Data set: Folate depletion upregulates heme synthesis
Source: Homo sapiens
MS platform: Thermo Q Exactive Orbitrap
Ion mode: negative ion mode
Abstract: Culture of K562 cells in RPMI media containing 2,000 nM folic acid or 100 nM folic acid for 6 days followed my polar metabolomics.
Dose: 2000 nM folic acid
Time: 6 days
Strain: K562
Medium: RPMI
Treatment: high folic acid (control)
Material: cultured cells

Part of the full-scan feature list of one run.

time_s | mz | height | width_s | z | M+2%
573 | 228.099 | 1.9e5 | 8 | - | -
573 | 185.057 | 1.9e5 | 11 | - | -
573 | 179.046 | 1.8e5 | 15 | - | -
573 | 189.040 | 1.7e5 | 15 | - | -
573 | 210.088 | 1.6e5 | 11 | - | -
573 | 160.007 | 1.5e5 | 13 | - | -
573 | 651.112 | 1.4e5 | 10 | - | -
573 | 213.040 | 1.3e5 | 19 | - | -
573 | 171.077 | 1.3e5 | 8 | - | -
573 | 141.067 | 1.2e5 | 8 | - | -
573 | 127.004 | 1.1e5 | 73 | - | -
573 | 231.044 | 1.1e5 | 6 | - | -
573 | 369.987 | 1.1e5 | 12 | - | -
573 | 213.004 | 1.0e5 | 11 | - | -
573 | 297.025 | 9.7e4 | 10 | - | -
573 | 344.033 | 9.0e4 | 12 | - | -
573 | 330.054 | 8.8e4 | 13 | - | -
573 | 185.112 | 8.8e4 | 17 | - | -
573 | 321.047 | 8.7e4 | 8 | - | -
573 | 167.046 | 8.4e4 | 8 | - | -
573 | 387.057 | 7.8e4 | 15 | - | -
574 | 329.062 | 2.2e5 | 15 | 1 | -
574 | 480.104 | 9.6e4 | 8 | - | -
575 | 273.092 | 3.0e5 | 12 | - | -
575 | 187.025 | 2.6e5 | 15 | - | -
575 | 219.051 | 2.0e5 | 15 | - | -
575 | 144.030 | 1.9e5 | 11 | - | -
575 | 231.014 | 1.8e5 | 11 | - | -
575 | 423.029 | 9.8e4 | 11 | - | -
575 | 227.020 | 9.5e4 | 5 | - | -
575 | 215.056 | 8.9e4 | 11 | - | -
575 | 259.045 | 8.9e4 | 13 | - | -
575 | 155.035 | 7.7e4 | 17 | - | -
576 | 258.025 | 2.2e5 | 13 | - | -
577 | 173.020 | 6.7e5 | 11 | - | -
577 | 370.042 | 5.0e5 | 13 | 1 | -
577 | 348.057 | 3.8e5 | 12 | 1 | -
577 | 796.230 | 3.1e5 | 8 | - | -
577 | 193.035 | 2.7e5 | 19 | - | -
577 | 213.017 | 2.7e5 | 13 | - | -
577 | 302.052 | 2.6e5 | 11 | - | -
577 | 278.051 | 2.6e5 | 10 | - | -
577 | 272.041 | 2.2e5 | 39 | 1 | -
577 | 111.020 | 1.8e5 | 13 | - | -
577 | 314.051 | 1.6e5 | 12 | - | -
577 | 289.056 | 1.5e5 | 12 | - | -
577 | 235.045 | 1.4e5 | 7 | - | -
577 | 158.009 | 1.3e5 | 8 | - | -
577 | 220.179 | 1.1e5 | 11 | - | -
577 | 138.020 | 1.1e5 | 19 | - | -
577 | 397.130 | 9.7e4 | 13 | - | -
577 | 349.041 | 9.6e4 | 11 | - | -
577 | 475.048 | 9.3e4 | 8 | - | -
577 | 100.040 | 9.1e4 | 11 | - | -
577 | 241.035 | 8.5e4 | 28 | - | -
577 | 296.041 | 8.3e4 | 8 | - | -
579 | 279.036 | 6.0e5 | 11 | - | -
579 | 521.132 | 3.8e5 | 7 | 1 | -
579 | 511.124 | 1.1e5 | 6 | - | -
579 | 270.025 | 1.1e5 | 12 | - | -
579 | 372.057 | 9.2e4 | 25 | - | -
579 | 146.039 | 7.7e5 | 13 | - | -
579 | 489.142 | 7.0e5 | 10 | 1 | -
579 | 134.047 | 4.2e5 | 9 | - | -
579 | 305.052 | 4.1e5 | 22 | - | -
579 | 323.062 | 3.5e5 | 38 | - | -
579 | 298.057 | 3.5e5 | 15 | - | -
579 | 294.051 | 2.9e5 | 9 | - | -
579 | 262.056 | 2.9e5 | 9 | - | -
579 | 278.057 | 2.5e5 | 5 | - | -
579 | 353.073 | 2.3e5 | 10 | - | -
579 | 230.031 | 2.2e5 | 11 | - | -
579 | 371.073 | 2.0e5 | 11 | - | -
579 | 231.051 | 1.7e5 | 15 | - | -
579 | 347.043 | 1.4e5 | 8 | - | -
579 | 285.025 | 1.4e5 | 8 | - | -
579 | 265.056 | 1.3e5 | 13 | - | -
579 | 278.068 | 1.2e5 | 10 | - | -
579 | 250.093 | 1.2e5 | 9 | - | -
579 | 133.014 | 1.1e5 | 11 | - | -
579 | 264.072 | 1.0e5 | 8 | - | -
579 | 143.035 | 9.2e4 | 9 | - | -
579 | 468.129 | 9.2e4 | 12 | - | -
579 | 277.056 | 8.8e4 | 5 | - | -
579 | 353.063 | 8.6e4 | 11 | - | -
579 | 256.046 | 8.1e4 | 15 | - | -
579 | 285.049 | 7.9e4 | 6 | - | -
581 | 248.058 | 2.4e5 | 7 | 1 | -
582 | 173.009 | 5.7e5 | 24 | - | -
582 | 146.053 | 4.6e5 | 15 | - | -
582 | 152.059 | 3.3e5 | 13 | - | -
582 | 145.999 | 2.9e5 | 11 | - | -
582 | 335.062 | 2.6e5 | 11 | - | -
582 | 331.046 | 2.2e5 | 9 | - | -
582 | 379.052 | 1.9e5 | 14 | - | -
582 | 123.993 | 1.5e5 | 13 | - | -
582 | 300.036 | 1.5e5 | 13 | - | -
582 | 184.002 | 1.4e5 | 13 | - | -
582 | 154.998 | 1.3e5 | 26 | - | -
582 | 271.046 | 1.2e5 | 5 | - | -
582 | 170.009 | 1.1e5 | 19 | - | -
582 | 346.041 | 9.8e4 | 6 | - | -
582 | 672.209 | 8.2e4 | 12 | 1 | -
582 | 240.015 | 7.9e4 | 6 | - | -
583 | 268.018 | 8.9e4 | 69 | - | -
584 | 112.040 | 7.9e5 | 13 | - | -
584 | 103.059 | 7.2e5 | 13 | - | -
584 | 147.043 | 7.2e5 | 13 | - | -
584 | 397.115 | 7.1e5 | 11 | 1 | 7
584 | 175.038 | 5.1e5 | 13 | - | -
584 | 351.094 | 4.3e5 | 13 | 1 | -
584 | 192.051 | 3.7e5 | 15 | - | -
584 | 202.003 | 3.0e5 | 15 | - | -
584 | 226.048 | 2.9e5 | 11 | - | -
584 | 659.233 | 2.5e5 | 10 | 1 | -
584 | 186.026 | 2.5e5 | 17 | - | -
584 | 287.101 | 1.6e5 | 6 | - | -
584 | 98.974 | 1.6e5 | 13 | - | -
584 | 221.030 | 1.4e5 | 9 | - | -
584 | 218.067 | 1.3e5 | 32 | - | -
584 | 383.084 | 1.3e5 | 12 | - | -
584 | 512.177 | 9.5e4 | 7 | - | -
584 | 331.055 | 8.8e4 | 9 | - | -
585 | 695.247 | 3.0e5 | 10 | 1 | -
585 | 427.125 | 2.5e5 | 10 | 1 | -
586 | 88.040 | 7.8e5 | 13 | - | -
586 | 168.043 | 6.0e5 | 15 | - | -
586 | 95.962 | 4.6e5 | 15 | - | -
586 | 146.055 | 2.9e5 | 15 | - | -
586 | 146.093 | 2.2e5 | 9 | - | -
586 | 343.076 | 1.9e5 | 8 | - | -
586 | 115.076 | 1.9e5 | 406 | - | -
586 | 174.101 | 1.9e5 | 15 | - | -
586 | 365.125 | 1.6e5 | 10 | - | -
586 | 878.314 | 1.4e5 | 9 | - | -
586 | 167.035 | 1.3e5 | 17 | - | -
586 | 681.217 | 1.1e5 | 10 | - | -
586 | 201.051 | 1.1e5 | 15 | - | -
586 | 228.064 | 9.7e4 | 3 | - | -
586 | 233.154 | 9.5e4 | 15 | - | -
586 | 257.030 | 9.4e4 | 5 | - | -
586 | 236.030 | 8.6e4 | 7 | - | -
586 | 514.111 | 8.1e4 | 11 | - | -
587 | 548.190 | 2.0e5 | 9 | 1 | -
588 | 300.049 | 3.0e5 | 11 | 1 | -
588 | 343.091 | 2.5e5 | 12 | 1 | -
588 | 278.068 | 1.4e5 | 10 | - | -
588 | 454.571 | 9.6e4 | 7 | - | -
590 | 201.040 | 4.9e5 | 15 | - | -
590 | 301.065 | 4.1e5 | 9 | 1 | -
590 | 182.009 | 1.1e5 | 9 | - | -
590 | 121.041 | 1.1e5 | 41 | - | -
592 | 364.052 | 6.8e5 | 14 | 1 | -
592 | 181.014 | 6.8e5 | 21 | - | -
592 | 215.020 | 3.0e5 | 34 | - | -
592 | 132.025 | 2.9e5 | 11 | - | -
592 | 132.035 | 2.8e5 | 9 | - | -
592 | 386.073 | 1.5e5 | 14 | 1 | -
592 | 269.030 | 1.3e5 | 23 | - | -
592 | 342.046 | 1.2e5 | 14 | - | -
592 | 351.057 | 1.1e5 | 15 | - | -
592 | 313.068 | 9.5e4 | 9 | - | -
592 | 184.025 | 9.4e4 | 37 | - | -
593 | 315.096 | 3.2e5 | 10 | 1 | -
593 | 337.077 | 1.7e5 | 11 | - | -
594 | 137.041 | 3.4e5 | 13 | - | -
594 | 198.041 | 3.0e5 | 17 | - | -
594 | 320.062 | 2.8e5 | 26 | - | -
594 | 229.035 | 2.6e5 | 26 | - | -
594 | 249.025 | 2.1e5 | 10 | - | -
594 | 367.052 | 1.9e5 | 12 | - | -
594 | 133.027 | 1.8e5 | 11 | - | -
594 | 309.046 | 1.8e5 | 14 | - | -
594 | 196.025 | 1.7e5 | 26 | - | -
594 | 354.073 | 1.7e5 | 9 | 1 | -
594 | 189.004 | 1.7e5 | 15 | - | -
594 | 187.988 | 1.6e5 | 13 | - | -
594 | 247.046 | 1.5e5 | 26 | - | -
594 | 321.046 | 1.3e5 | 13 | - | -
594 | 343.048 | 1.2e5 | 9 | 1 | -
594 | 170.009 | 1.2e5 | 15 | - | -
594 | 152.035 | 9.0e4 | 32 | - | -
594 | 326.052 | 8.1e4 | 28 | - | -
594 | 254.030 | 7.9e4 | 18 | - | -
594 | 200.056 | 7.7e4 | 22 | - | -
596 | 272.054 | 1.1e5 | 10 | - | -
597 | 322.078 | 5.4e5 | 11 | 1 | -
597 | 211.025 | 3.3e5 | 17 | - | -
597 | 206.067 | 3.2e5 | 19 | - | -
597 | 304.045 | 3.1e5 | 8 | - | -
597 | 273.025 | 3.1e5 | 15 | 1 | -
597 | 462.082 | 2.8e5 | 11 | 1 | -
597 | 132.036 | 2.3e5 | 9 | - | -
597 | 244.046 | 1.9e5 | 17 | - | -
597 | 275.041 | 1.9e5 | 19 | - | -
597 | 326.026 | 1.6e5 | 8 | - | -
597 | 358.018 | 1.5e5 | 9 | - | -
597 | 478.090 | 1.2e5 | 9 | 1 | -
597 | 168.030 | 1.2e5 | 13 | - | -
597 | 328.031 | 1.1e5 | 34 | - | -
597 | 392.083 | 1.1e5 | 22 | - | -
597 | 334.126 | 1.0e5 | 10 | - | -
597 | 280.056 | 9.3e4 | 17 | - | -
597 | 269.041 | 8.1e4 | 13 | - | -
598 | 361.041 | 5.1e5 | 14 | 1 | -
598 | 284.041 | 9.8e4 | 15 | - | -
599 | 274.057 | 6.8e5 | 16 | 1 | -
599 | 306.047 | 4.2e5 | 15 | 1 | -
599 | 217.035 | 4.0e5 | 13 | - | -
599 | 261.025 | 3.7e5 | 14 | 1 | -
599 | 308.062 | 3.6e5 | 11 | 1 | -
599 | 243.014 | 3.4e5 | 19 | - | -
599 | 187.025 | 3.0e5 | 17 | - | -
599 | 229.012 | 2.6e5 | 11 | - | -
599 | 283.021 | 1.6e5 | 11 | - | -
599 | 362.073 | 1.4e5 | 21 | - | -
599 | 232.046 | 1.3e5 | 14 | - | -
599 | 271.057 | 1.3e5 | 15 | - | -
599 | 343.020 | 1.2e5 | 8 | - | -
599 | 385.041 | 1.2e5 | 10 | - | -
599 | 267.025 | 1.1e5 | 9 | - | -
599 | 240.015 | 1.0e5 | 11 | - | -
599 | 204.051 | 1.0e5 | 26 | - | -
599 | 282.083 | 1.0e5 | 12 | - | -
599 | 332.039 | 8.6e4 | 7 | - | -
599 | 300.072 | 8.2e4 | 9 | - | -
600 | 308.079 | 7.3e5 | 12 | 1 | -
600 | 336.110 | 2.5e5 | 8 | - | -
601 | 116.035 | 3.7e5 | 13 | - | -
601 | 346.056 | 3.1e5 | 15 | 1 | -
601 | 319.076 | 1.9e5 | 9 | 1 | -
601 | 286.057 | 1.4e5 | 43 | 1 | -
601 | 466.002 | 1.4e5 | 13 | 1 | -
601 | 246.062 | 1.3e5 | 31 | - | -
601 | 211.001 | 1.0e5 | 17 | - | -
601 | 336.070 | 8.6e4 | 8 | - | -
601 | 400.052 | 8.1e4 | 14 | - | -
602 | 447.991 | 2.0e5 | 15 | 1 | 23
602 | 363.034 | 8.3e4 | 10 | - | -
603 | 166.998 | 2.2e5 | 15 | - | -
603 | 268.030 | 9.8e4 | 27 | - | -
603 | 125.047 | 9.2e4 | 13 | - | -
603 | 176.056 | 8.9e4 | 15 | - | -
603 | 168.082 | 8.5e4 | 65 | - | -
603 | 359.037 | 8.2e4 | 7 | - | -
604 | 363.073 | 9.5e4 | 10 | - | -
605 | 364.069 | 3.8e5 | 10 | 1 | -
605 | 335.043 | 2.8e5 | 6 | 1 | -
605 | 428.027 | 2.2e5 | 13 | - | -
605 | 259.022 | 2.0e5 | 12 | - | -
605 | 293.051 | 2.0e5 | 37 | - | -
605 | 487.100 | 1.4e5 | 12 | 1 | -
605 | 377.034 | 1.3e5 | 14 | - | -
605 | 327.036 | 1.0e5 | 6 | - | -
605 | 347.122 | 1.0e5 | 12 | - | -
605 | 351.102 | 9.3e4 | 16 | - | -
605 | 429.058 | 8.0e4 | 9 | - | -
606 | 323.028 | 3.7e5 | 11 | 1 | -
607 | 628.058 | 6.5e5 | 14 | 1 | 6
607 | 214.036 | 2.7e5 | 47 | - | -
607 | 72.993 | 2.5e5 | 15 | - | -
607 | 755.079 | 2.4e5 | 13 | 1 | -
607 | 186.038 | 2.3e5 | 26 | - | -
607 | 210.028 | 2.0e5 | 11 | - | -
607 | 310.020 | 1.6e5 | 19 | - | -
607 | 789.144 | 1.5e5 | 13 | 1 | -
607 | 111.020 | 1.4e5 | 13 | - | -
607 | 563.069 | 1.1e5 | 13 | - | -
607 | 425.003 | 1.1e5 | 9 | - | -
607 | 460.073 | 9.0e4 | 16 | 1 | -
609 | 228.015 | 1.2e5 | 21 | - | -
609 | 415.052 | 1.2e5 | 13 | - | -
610 | 234.025 | 3.9e5 | 18 | 1 | -
610 | 494.046 | 1.8e5 | 12 | 1 | -
610 | 294.993 | 1.5e5 | 15 | - | -
610 | 378.067 | 1.0e5 | 16 | - | -
612 | 143.108 | 3.6e5 | 371 | - | -
612 | 404.024 | 2.3e5 | 9 | 1 | -
612 | 322.044 | 1.8e5 | 12 | - | -
612 | 136.040 | 1.6e5 | 17 | - | -
612 | 239.020 | 1.3e5 | 15 | - | -
612 | 709.177 | 1.0e5 | 13 | - | -
612 | 448.050 | 9.7e4 | 8 | - | -
612 | 606.115 | 9.6e4 | 13 | - | -
612 | 290.088 | 8.8e4 | 10 | - | -
612 | 390.068 | 8.4e4 | 14 | 1 | -
612 | 798.058 | 8.3e4 | 11 | - | -
613 | 273.038 | 7.1e5 | 13 | 1 | -
613 | 389.013 | 1.4e5 | 10 | - | -
613 | 331.007 | 1.2e5 | 10 | - | -
613 | 437.013 | 8.4e4 | 9 | - | -
614 | 72.009 | 6.3e5 | 11 | - | -
614 | 374.037 | 4.9e5 | 27 | 1 | -
614 | 78.959 | 3.1e5 | 11 | - | -
614 | 398.956 | 1.5e5 | 8 | - | -
614 | 219.051 | 1.3e5 | 15 | - | -
614 | 98.025 | 1.1e5 | 26 | - | -
614 | 96.977 | 1.1e5 | 148 | - | -
615 | 418.099 | 8.5e4 | 13 | - | -
616 | 202.036 | 7.9e5 | 13 | 1 | -
616 | 183.030 | 5.4e5 | 17 | 1 | -
616 | 359.026 | 5.2e5 | 7 | 1 | -
616 | 176.020 | 5.0e5 | 13 | - | -
616 | 158.046 | 3.3e5 | 13 | - | -
616 | 248.041 | 3.3e5 | 11 | - | -
616 | 143.022 | 3.2e5 | 13 | - | -
616 | 432.078 | 3.1e5 | 18 | - | -
616 | 315.036 | 2.4e5 | 9 | 1 | -
616 | 285.025 | 2.4e5 | 8 | 1 | -
616 | 142.998 | 2.3e5 | 17 | - | -
616 | 356.002 | 2.0e5 | 12 | - | -
616 | 246.968 | 2.0e5 | 11 | - | -
616 | 258.038 | 2.0e5 | 11 | - | -
616 | 141.019 | 1.7e5 | 15 | - | -
616 | 288.036 | 1.6e5 | 16 | - | -
616 | 195.030 | 1.4e5 | 46 | - | -
616 | 329.015 | 1.4e5 | 8 | - | -
616 | 372.057 | 1.2e5 | 19 | - | -
616 | 227.020 | 1.1e5 | 11 | - | -
616 | 476.075 | 1.0e5 | 12 | - | -
616 | 233.030 | 9.2e4 | 23 | - | -
618 | 219.014 | 4.3e5 | 20 | 1 | -
618 | 153.030 | 4.3e5 | 13 | - | -
618 | 349.089 | 3.4e5 | 11 | 1 | -
618 | 308.079 | 3.1e5 | 11 | 1 | -
618 | 382.550 | 2.1e5 | 13 | 2 | -
618 | 342.047 | 1.3e5 | 16 | - | -
618 | 126.019 | 1.1e5 | 26 | - | -
618 | 111.009 | 8.6e4 | 39 | - | -
618 | 866.128 | 8.4e4 | 15 | - | -
618 | 154.014 | 7.8e4 | 11 | - | -
619 | 350.073 | 2.0e5 | 17 | - | -
619 | 335.062 | 1.5e5 | 12 | - | -
619 | 363.098 | 1.2e5 | 12 | 1 | -
620 | 330.047 | 2.4e5 | 29 | - | -
620 | 185.009 | 1.0e5 | 17 | - | -
620 | 296.041 | 9.1e4 | 14 | 1 | -
620 | 143.035 | 7.9e4 | 17 | - | -
622 | 409.052 | 1.5e5 | 15 | 1 | -
622 | 416.083 | 8.1e4 | 15 | - | -
623 | 157.014 | 5.2e5 | 22 | - | -
623 | 347.040 | 4.8e5 | 12 | 1 | -
623 | 229.083 | 1.1e5 | 12 | - | -
623 | 171.041 | 8.2e4 | 20 | - | -
624 | 489.993 | 1.4e5 | 13 | - | -
625 | 245.030 | 5.5e5 | 13 | 1 | -
625 | 145.014 | 4.5e5 | 13 | - | -
625 | 177.040 | 4.5e5 | 11 | - | -
625 | 258.025 | 2.6e5 | 16 | 1 | -
625 | 101.024 | 2.5e5 | 17 | - | -
625 | 299.052 | 1.6e5 | 14 | 1 | -
625 | 159.030 | 1.2e5 | 13 | - | -
625 | 256.046 | 1.1e5 | 21 | - | -
625 | 233.078 | 1.1e5 | 15 | - | -
625 | 149.028 | 9.4e4 | 11 | - | -
626 | 228.051 | 5.9e5 | 12 | 1 | -
626 | 269.041 | 8.1e4 | 15 | - | -
627 | 241.035 | 4.0e5 | 14 | 1 | -
627 | 260.041 | 4.0e5 | 15 | 1 | -
627 | 100.985 | 1.9e5 | 367 | - | -
627 | 184.007 | 1.8e5 | 17 | - | -
627 | 239.004 | 1.6e5 | 14 | - | -
627 | 230.030 | 1.4e5 | 14 | - | -
627 | 120.012 | 1.2e5 | 11 | - | -
627 | 511.962 | 1.1e5 | 16 | - | -
627 | 138.020 | 1.0e5 | 26 | - | -
627 | 260.088 | 1.0e5 | 19 | - | -
627 | 124.004 | 9.6e4 | 22 | - | -
627 | 332.025 | 9.1e4 | 11 | - | -
627 | 390.104 | 8.4e4 | 15 | 1 | -
627 | 260.998 | 8.2e4 | 11 | - | -
627 | 334.991 | 8.0e4 | 13 | - | -
628 | 231.027 | 1.6e5 | 12 | - | -
629 | 150.020 | 7.6e5 | 17 | 1 | -
629 | 124.988 | 6.3e5 | 35 | 1 | -
629 | 144.030 | 5.0e5 | 15 | 1 | -
629 | 223.025 | 3.6e5 | 17 | 1 | -
629 | 172.958 | 2.7e5 | 15 | - | -
629 | 103.003 | 2.2e5 | 7 | - | -
629 | 154.947 | 1.1e5 | 17 | - | -
629 | 155.994 | 1.0e5 | 17 | - | -
629 | 190.036 | 7.7e4 | 13 | - | -
631 | 140.012 | 4.5e5 | 15 | - | -
631 | 100.040 | 2.3e5 | 17 | - | -
631 | 232.046 | 1.5e5 | 10 | - | -
631 | 123.009 | 1.4e5 | 17 | - | -
631 | 172.025 | 1.3e5 | 28 | - | -
631 | 329.062 | 1.0e5 | 10 | - | -
631 | 371.073 | 8.0e4 | 13 | - | -
632 | 283.057 | 1.1e5 | 12 | - | -
632 | 259.045 | 1.0e5 | 11 | - | -
633 | 141.030 | 3.2e5 | 15 | - | -
633 | 386.073 | 2.5e5 | 10 | 1 | -
633 | 308.062 | 2.5e5 | 14 | 1 | -
633 | 219.062 | 1.3e5 | 13 | - | -
633 | 154.998 | 1.2e5 | 30 | - | -
633 | 265.056 | 1.1e5 | 10 | - | -
633 | 378.068 | 1.1e5 | 11 | - | -
633 | 312.036 | 1.0e5 | 12 | - | -
633 | 334.078 | 9.8e4 | 20 | - | -
